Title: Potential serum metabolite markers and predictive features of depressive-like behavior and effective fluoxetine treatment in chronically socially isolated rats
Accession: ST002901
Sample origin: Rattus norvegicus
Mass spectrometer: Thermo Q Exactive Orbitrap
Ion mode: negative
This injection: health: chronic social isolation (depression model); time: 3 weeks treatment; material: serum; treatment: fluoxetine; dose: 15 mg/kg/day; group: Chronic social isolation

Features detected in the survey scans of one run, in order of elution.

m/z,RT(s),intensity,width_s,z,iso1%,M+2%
178.950,1105,6.4e3,96,-,-,-
132.869,1108,5.1e5,301,-,-,-
137.026,1108,7.9e4,864,-,-,-
130.931,1108,5.9e4,644,-,-,-
246.146,1108,2.4e4,13,-,-,-
139.005,1108,1.2e4,20,-,-,-
452.922,1108,9.9e3,73,-,-,-
170.945,1108,9.4e3,109,-,-,-
374.907,1108,9.2e3,46,-,-,-
129.961,1108,8.7e3,59,-,-,-
208.935,1108,7.1e3,26,-,-,-
154.997,1108,6.2e3,26,-,-,-
236.106,1108,6.2e3,46,-,-,-
402.867,1108,5.9e3,23,-,-,-
160.843,1112,3.1e5,33,-,-,-
136.864,1112,1.7e5,578,-,-,-
129.021,1112,2.6e4,43,-,-,-
89.007,1112,1.8e4,72,-,-,-
265.148,1112,7.2e3,79,-,-,-
153.032,1112,6.8e3,20,-,-,-
160.023,1112,6.6e3,49,-,-,-
101.025,1115,2.5e5,43,-,-,-
260.136,1115,3.2e4,16,-,-,-
112.983,1115,1.5e4,89,-,-,-
89.022,1118,2.7e5,53,-,-,-
199.888,1118,9.8e3,16,-,-,-
146.026,1118,5.8e3,13,-,-,-
114.935,1121,8.5e3,106,-,-,-
89.004,1125,2.4e4,30,-,-,-
77.016,1125,1.1e4,16,-,-,-
86.025,1125,1.1e4,72,-,-,-
185.083,1125,6.3e3,66,-,-,-
88.041,1128,1.1e4,92,-,-,-
94.005,1131,8.9e3,30,-,-,-
89.047,1138,6.8e4,26,-,-,-
112.991,1138,1.7e4,69,-,-,-
245.874,1138,9.3e3,26,-,-,-
129.040,1138,8.0e3,310,-,-,-
303.233,1138,7.9e3,49,-,-,-
207.932,1138,6.8e3,46,-,-,-
118.905,1141,2.3e5,122,-,-,-
72.993,1141,3.5e4,548,-,-,-
77.016,1141,1.3e4,56,-,-,-
127.004,1141,8.0e3,50,-,-,-
221.155,1141,7.0e3,135,-,-,-
161.027,1141,5.9e3,109,-,-,-
346.968,1144,8.7e3,95,-,-,-
127.004,1144,7.5e3,59,-,-,-
116.045,1144,7.2e3,33,-,-,-
89.047,1148,7.4e4,53,-,-,-
165.907,1148,6.9e3,86,-,-,-
126.937,1151,5.3e5,158,-,-,-
129.057,1151,3.3e5,49,-,-,-
94.926,1151,2.4e4,366,-,-,-
164.892,1151,1.5e4,149,-,-,-
224.078,1151,1.2e4,76,-,-,-
121.072,1151,1.1e4,472,-,-,-
165.057,1151,1.1e4,254,-,-,-
162.021,1151,1.0e4,142,-,-,-
240.947,1151,1.0e4,79,-,-,-
188.057,1151,8.1e3,46,-,-,-
160.839,1151,7.6e3,36,-,-,-
118.967,1151,6.8e3,66,-,-,-
268.952,1151,6.7e3,50,-,-,-
101.025,1154,3.1e5,13,-,-,-
138.861,1154,3.1e4,446,-,-,-
316.948,1154,2.2e4,175,-,-,-
232.976,1154,2.1e4,112,-,-,-
238.950,1154,2.0e4,40,-,-,-
384.935,1154,1.4e4,43,-,-,-
112.005,1154,1.1e4,191,-,-,-
89.041,1154,1.0e4,79,-,-,-
78.919,1154,8.5e3,119,-,-,-
177.013,1154,8.2e3,192,-,-,-
278.981,1154,7.4e3,76,-,-,-
374.906,1154,7.4e3,40,-,-,-
229.937,1154,6.4e3,59,-,-,-
135.046,1154,6.4e3,20,-,-,-
196.922,1154,6.3e3,40,-,-,-
116.966,1154,5.9e3,40,-,-,-
89.015,1157,6.1e4,26,-,-,-
166.052,1157,6.4e3,26,-,-,-
122.900,1161,1.3e4,96,-,-,-
224.926,1161,7.4e3,96,-,-,-
160.898,1164,3.6e4,158,-,-,-
129.021,1164,2.1e4,23,-,-,-
84.944,1164,1.5e4,571,-,-,-
300.963,1164,1.4e4,73,-,-,-
238.932,1164,1.3e4,53,-,-,-
199.023,1164,7.0e3,30,-,-,-
272.089,1164,6.6e3,89,-,-,-
141.914,1164,6.4e3,23,-,-,-
120.902,1167,8.6e4,99,-,-,-
92.929,1167,3.4e4,337,-,-,-
82.946,1167,2.1e4,568,-,-,-
75.009,1171,3.7e5,59,-,-,-
118.905,1171,2.7e5,83,-,-,-
116.908,1171,2.7e5,86,-,-,-
73.971,1171,9.3e4,155,-,-,-
90.020,1171,4.7e4,874,-,-,-
162.895,1171,4.2e4,165,-,-,-
112.991,1171,1.5e4,17,-,-,-
306.919,1171,1.0e4,185,-,-,-
215.010,1171,7.5e3,26,-,-,-
115.922,1171,6.1e3,40,-,-,-
160.843,1174,3.5e5,106,-,-,-
129.937,1174,1.2e4,79,-,-,-
368.950,1174,1.0e4,142,-,-,-
89.052,1174,6.6e3,20,-,-,-
218.892,1177,7.8e3,30,-,-,-
269.025,1181,1.5e4,109,-,-,-
170.945,1181,1.1e4,66,-,-,-
130.060,1184,2.6e4,669,-,-,-
114.026,1184,6.3e3,23,-,-,-
158.979,1187,4.8e4,291,-,-,-
94.982,1187,8.3e3,43,-,-,-
160.023,1187,6.9e3,66,-,-,-
87.021,1191,7.6e3,20,-,-,-
124.016,1191,7.2e3,66,-,-,-
103.921,1191,5.8e3,23,-,-,-
101.025,1194,2.6e5,26,-,-,-
89.002,1194,7.5e4,53,-,-,-
89.016,1194,4.8e4,36,-,-,-
89.035,1194,4.1e4,10,-,-,-
330.996,1194,2.1e4,82,-,-,-
354.957,1194,1.8e4,49,-,-,-
77.016,1194,1.4e4,23,-,-,-
222.975,1194,7.5e3,50,-,-,-
118.017,1194,7.1e3,46,-,-,-
158.047,1194,5.8e3,73,-,-,-
378.241,1194,5.8e3,30,-,-,-
174.948,1197,1.8e4,26,-,-,-
91.007,1197,1.6e4,76,-,-,-
235.973,1197,1.3e4,36,-,-,-
86.025,1197,7.7e3,33,-,-,-
123.021,1197,6.6e3,66,-,-,-
123.010,1197,6.6e3,115,-,-,-
118.968,1204,1.0e5,33,-,-,-
89.047,1204,6.7e4,59,-,-,-
89.035,1204,5.3e4,20,-,-,-
174.965,1204,3.9e4,33,-,-,-
263.008,1204,3.7e4,63,-,-,-
174.963,1204,3.1e4,40,-,-,-
416.928,1204,1.8e4,30,-,-,-
130.967,1204,1.8e4,40,-,-,-
174.967,1204,1.2e4,23,-,-,-
182.946,1204,1.0e4,26,-,-,-
216.967,1204,8.7e3,30,-,-,-
232.998,1204,8.6e3,56,-,-,-
172.977,1204,8.0e3,50,-,-,-
221.993,1204,7.7e3,43,-,-,-
177.953,1204,7.1e3,33,-,-,-
170.834,1204,6.8e3,215,-,-,-
310.857,1204,6.1e3,43,-,-,-
218.983,1207,2.5e5,46,1,7,-
178.950,1207,9.9e4,33,-,-,-
188.973,1207,9.0e4,36,-,-,-
304.914,1207,8.6e4,26,1,8,-
242.943,1207,6.2e4,46,-,-,-
320.886,1207,5.0e4,43,-,-,-
164.928,1207,4.9e4,30,-,-,-
286.970,1207,3.8e4,56,-,-,-
348.940,1207,3.4e4,30,-,-,-
372.901,1207,1.8e4,26,-,-,-
197.023,1207,1.7e4,83,-,-,-
460.953,1207,1.3e4,20,-,-,-
434.872,1207,1.3e4,23,-,-,-
193.878,1207,1.2e4,56,-,-,-
80.917,1207,1.1e4,251,-,-,-
153.901,1207,7.7e3,66,-,-,-
484.915,1207,7.1e3,39,-,-,-
82.972,1207,7.1e3,36,-,-,-
256.955,1207,6.1e3,30,-,-,-
91.029,1210,2.3e5,26,-,-,-
174.951,1210,3.4e4,23,-,-,-
166.925,1210,1.6e4,40,-,-,-
208.954,1210,1.5e4,63,-,-,-
161.027,1210,7.6e3,89,-,-,-
174.895,1210,6.7e3,33,-,-,-
86.976,1210,6.4e3,23,-,-,-
131.073,1214,1.1e5,145,-,-,-
191.947,1214,2.7e4,43,-,-,-
392.966,1214,1.2e4,36,-,-,-
74.025,1214,1.2e4,63,-,-,-
150.955,1214,1.2e4,33,-,-,-
175.018,1214,6.1e3,20,-,-,-
520.910,1214,5.9e3,72,-,-,-
129.057,1217,3.1e5,33,-,-,-
122.026,1217,1.2e5,630,-,-,-
121.031,1217,1.1e5,870,-,-,-
115.022,1217,2.1e4,376,-,-,-
171.948,1217,1.8e4,56,-,-,-
318.907,1217,1.7e4,50,-,-,-
171.104,1217,1.6e4,89,-,-,-
386.894,1217,9.9e3,43,-,-,-
388.874,1217,9.4e3,40,-,-,-
452.922,1217,8.5e3,198,-,-,-
163.041,1217,8.0e3,255,-,-,-
165.907,1217,7.4e3,40,-,-,-
215.010,1217,6.0e3,30,-,-,-
